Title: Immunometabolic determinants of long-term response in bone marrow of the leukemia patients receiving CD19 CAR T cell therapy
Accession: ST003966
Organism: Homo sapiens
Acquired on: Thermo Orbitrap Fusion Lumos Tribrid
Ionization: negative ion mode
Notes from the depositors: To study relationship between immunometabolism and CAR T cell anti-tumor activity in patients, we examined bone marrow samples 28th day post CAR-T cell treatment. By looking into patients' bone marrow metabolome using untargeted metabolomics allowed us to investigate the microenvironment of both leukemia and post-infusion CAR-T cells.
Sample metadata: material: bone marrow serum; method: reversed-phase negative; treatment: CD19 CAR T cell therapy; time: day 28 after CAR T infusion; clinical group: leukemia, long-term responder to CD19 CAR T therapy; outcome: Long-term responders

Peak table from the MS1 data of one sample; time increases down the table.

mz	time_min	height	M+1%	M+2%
469.1718	8.35	9.2e5	-	-
174.9988	8.35	5.7e5	-	-
672.3066	8.35	4.0e5	59	-
253.0102	8.35	3.8e5	-	-
283.0200	8.35	3.3e5	-	-
431.2112	8.35	1.9e5	-	-
261.0743	8.36	1.3e6	-	-
266.9894	8.36	4.6e5	-	-
583.3129	8.37	4.8e5	-	-
471.1874	8.38	9.4e5	-	-
536.2869	8.38	5.1e5	-	-
413.2007	8.38	2.0e5	-	-
255.0063	8.39	5.7e5	-	-
695.3632	8.40	4.5e5	-	-
465.2496	8.41	1.3e6	31	-
192.9894	8.41	1.1e6	-	-
417.2134	8.41	4.8e5	-	-
179.0126	8.41	2.2e5	-	-
564.3310	8.41	2.0e5	-	-
218.9884	8.42	1.3e6	-	-
387.1847	8.42	1.0e6	18	-
220.9843	8.42	9.8e5	-	-
315.0273	8.42	4.9e5	-	-
504.2818	8.42	4.5e5	-	-
233.0041	8.42	3.7e5	-	-
198.9824	8.42	3.2e5	-	-
527.2507	8.42	2.5e5	-	-
219.8455	8.42	2.3e5	-	-
267.0260	8.42	2.1e5	-	-
171.0070	8.42	2.0e5	-	-
553.0333	8.42	2.0e5	-	-
238.9948	8.43	1.1e6	-	-
260.9973	8.43	8.7e5	-	-
609.3144	8.43	6.8e5	-	-
265.0103	8.43	5.5e5	-	-
625.3598	8.43	4.6e5	-	-
526.2482	8.43	4.0e5	-	-
513.2706	8.43	1.3e6	30	-
200.9980	8.43	2.3e5	-	-
194.9880	8.46	4.8e5	-	-
130.9925	8.46	4.4e5	-	-
571.0231	8.46	2.1e5	-	-
469.1718	8.47	1.0e6	-	-
268.9853	8.47	7.9e5	-	-
165.0557	8.47	3.2e5	-	-
197.0031	8.48	6.2e5	-	-
287.2228	8.48	2.9e5	-	-
128.9967	8.48	2.7e5	-	-
234.9834	8.48	2.4e5	-	-
215.0512	8.49	1.3e6	-	-
599.2516	8.49	1.2e6	-	-
273.0166	8.49	1.0e6	-	-
212.9973	8.49	4.4e5	-	-
157.0870	8.49	4.2e5	-	-
335.0335	8.49	4.1e5	-	-
530.3020	8.49	3.3e5	-	-
634.3344	8.49	3.2e5	-	-
257.8192	8.49	2.4e5	-	-
511.2548	8.49	2.2e5	-	-
499.2914	8.50	1.1e6	-	-
611.3805	8.50	7.8e5	-	-
271.0007	8.50	5.8e5	-	-
169.0082	8.50	3.1e5	-	-
202.9937	8.51	8.5e5	-	-
603.2248	8.51	8.4e5	-	-
311.0139	8.51	6.5e5	-	-
562.3023	8.51	4.5e5	-	-
608.3189	8.51	3.8e5	-	-
217.0093	8.51	2.5e5	-	-
305.0231	8.52	1.0e6	-	-
299.1866	8.52	5.2e5	-	-
116.9957	8.52	4.4e5	-	-
253.1445	8.52	4.2e5	-	-
260.9794	8.52	3.9e5	-	-
211.0187	8.52	2.6e5	-	-
146.9234	8.52	2.1e5	-	-
255.8222	8.52	2.0e5	-	-
207.0052	8.53	4.0e5	-	-
379.0399	8.53	1.9e5	-	-
313.2387	8.54	1.1e6	-	-
186.9988	8.54	8.2e5	-	-
166.9927	8.54	2.8e5	-	-
303.0074	8.56	9.0e5	-	-
595.2895	8.56	6.1e5	29	-
516.3180	8.56	5.3e5	-	-
249.0157	8.56	3.8e5	-	-
129.9363	8.56	2.2e5	-	-
175.0248	8.57	8.7e5	-	-
321.0175	8.57	7.7e5	-	-
113.0244	8.57	3.2e5	-	-
306.9829	8.57	3.1e5	-	-
192.9288	8.57	2.5e5	-	-
443.2291	8.57	2.2e5	-	-
831.5949	8.57	2.0e5	-	-
248.9793	8.58	3.9e5	-	-
489.2707	8.58	3.3e5	-	-
854.5915	8.58	2.3e5	-	-
805.5785	8.58	2.2e5	-	-
207.1026	8.59	1.2e6	-	-
276.9914	8.59	1.2e6	-	-
229.0094	8.59	8.7e5	-	-
251.0925	8.59	7.6e5	-	-
515.0360	8.59	2.3e5	-	-
568.0885	8.59	2.2e5	-	-
537.1590	8.60	9.6e5	-	-
269.0219	8.60	4.5e5	-	-
597.3650	8.60	2.5e5	-	-
495.2965	8.60	1.2e6	-	-
466.2576	8.60	1.1e6	-	-
569.0956	8.60	2.5e5	-	-
369.0931	8.61	1.2e6	20	-
214.9937	8.61	8.5e5	-	-
771.2845	8.61	6.5e5	53	-
319.0388	8.61	6.3e5	-	-
474.0289	8.61	3.9e5	-	-
437.0812	8.61	2.6e5	-	-
401.0304	8.62	1.3e6	-	-
619.1856	8.62	1.3e6	-	-
637.1575	8.62	1.0e6	-	-
362.0463	8.62	1.0e6	-	-
333.0177	8.62	8.8e5	-	-
381.0492	8.62	8.3e5	-	-
420.0522	8.62	8.2e5	31	-
317.0798	8.62	5.9e5	-	-
403.9887	8.62	5.6e5	-	-
387.0565	8.62	5.1e5	-	-
395.0336	8.62	4.4e5	-	-
347.0333	8.62	4.3e5	-	-
427.0405	8.62	4.1e5	-	-
796.4390	8.62	3.0e5	-	-
623.3441	8.62	2.8e5	-	-
237.0157	8.62	2.8e5	-	-
822.4544	8.62	2.6e5	-	-
363.0762	8.63	9.2e5	-	-
250.9948	8.63	6.2e5	-	-
178.2956	8.63	4.5e5	-	-
337.1423	8.63	4.2e5	-	-
134.8946	8.63	3.6e5	-	-
162.9988	8.63	3.1e5	-	-
409.0505	8.63	2.5e5	-	-
333.0545	8.63	2.3e5	-	-
441.0569	8.63	2.1e5	-	-
283.0008	8.64	1.1e6	-	-
516.3179	8.64	9.0e5	-	-
285.0164	8.64	5.0e5	-	-
427.1975	8.64	4.8e5	-	-
154.9926	8.64	4.6e5	-	-
467.2286	8.64	3.8e5	-	-
275.0129	8.64	3.1e5	-	-
347.0986	8.64	2.9e5	-	-
259.0195	8.64	1.9e5	-	-
597.2360	8.65	9.6e5	-	-
213.0145	8.66	2.2e5	-	-
537.1590	8.66	2.0e5	-	-
285.2070	8.67	8.0e5	-	-
277.0098	8.67	4.7e5	-	-
284.9802	8.67	3.7e5	-	-
325.0290	8.67	3.3e5	-	-
180.9734	8.67	3.2e5	-	-
331.0389	8.67	2.4e5	-	-
319.0020	8.68	1.2e6	-	-
287.0125	8.68	9.2e5	-	-
262.9946	8.68	8.2e5	-	-
265.1440	8.68	4.3e5	-	-
140.9959	8.68	2.0e5	-	-
317.0231	8.69	5.0e5	-	-
369.1740	8.69	4.4e5	-	-
207.9311	8.69	3.1e5	-	-
596.2751	8.69	2.1e5	-	-
162.9825	8.69	2.1e5	-	-
493.2443	8.69	1.9e5	-	-
236.9793	8.70	1.0e6	-	-
445.2448	8.70	8.3e5	-	-
647.3421	8.70	6.1e5	-	-
530.3009	8.70	4.4e5	-	-
465.2496	8.70	3.9e5	-	-
608.3190	8.70	3.6e5	-	-
329.0045	8.71	1.1e6	-	-
295.1317	8.71	2.9e5	-	-
635.3322	8.71	2.6e5	-	-
325.2022	8.72	2.0e5	-	-
537.2707	8.73	1.3e6	29	-
425.1821	8.73	8.6e5	-	-
267.0062	8.73	7.3e5	-	-
607.3495	8.73	7.2e5	-	-
481.3132	8.73	6.8e5	-	-
620.3447	8.73	5.7e5	-	-
609.3641	8.73	2.5e5	-	-
361.0103	8.74	1.1e6	-	-
272.9970	8.74	1.0e6	-	-
343.0197	8.74	6.5e5	-	-
500.1357	8.74	5.7e5	29	-
301.2022	8.74	2.9e5	-	-
301.0285	8.74	2.6e5	-	-
289.0284	8.74	2.5e5	-	-
299.0325	8.74	2.4e5	-	-
239.0132	8.74	2.3e5	-	-
612.2615	8.74	2.1e5	-	-
200.9977	8.74	2.1e5	-	-
230.9874	8.75	8.0e5	-	-
